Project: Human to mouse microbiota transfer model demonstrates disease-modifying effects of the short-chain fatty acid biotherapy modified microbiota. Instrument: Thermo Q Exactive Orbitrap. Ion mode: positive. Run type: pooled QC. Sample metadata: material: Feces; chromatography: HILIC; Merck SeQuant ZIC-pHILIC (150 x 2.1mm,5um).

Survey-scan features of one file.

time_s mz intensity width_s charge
825 123.0515 4.3e5 10 -
825 758.5676 4.3e5 24 1
825 344.5471 4.2e5 13 -
825 1051.1279 3.9e5 9 -
825 168.0772 3.2e5 42 -
825 257.1500 3.0e5 24 -
825 566.2209 2.7e5 14 -
825 207.1598 2.2e5 10 -
825 114.0447 2.0e5 8 -
826 664.2355 8.2e5 9 -
826 136.0568 5.7e5 15 -
826 445.4112 5.7e5 7 -
826 314.1591 4.8e5 14 -
826 158.1656 4.5e5 93 -
826 724.0487 3.9e5 18 -
826 388.2525 3.9e5 15 -
826 698.0919 3.5e5 10 -
826 683.0903 3.4e5 11 -
826 370.0529 3.2e5 16 -
826 228.1233 3.1e5 13 -
826 348.0490 2.9e5 16 -
826 787.6698 2.7e5 23 -
826 318.2029 2.2e5 27 -
826 155.0819 2.1e5 53 -
827 214.1007 1.4e6 29 -
827 345.5610 8.3e5 18 2
827 364.0601 7.4e5 16 -
827 437.2478 6.5e5 15 -
827 686.5968 6.0e5 15 -
827 332.4848 4.8e5 9 -
827 580.0173 4.6e5 15 -
827 1028.6457 4.0e5 13 -
827 1018.1561 3.8e5 11 -
827 810.6002 3.6e5 21 -
827 429.0405 3.6e5 16 -
827 413.2898 3.5e5 15 -
827 261.0886 3.3e5 27 -
827 784.5843 2.9e5 14 -
827 352.0376 2.6e5 15 -
827 222.1494 2.4e5 66 -
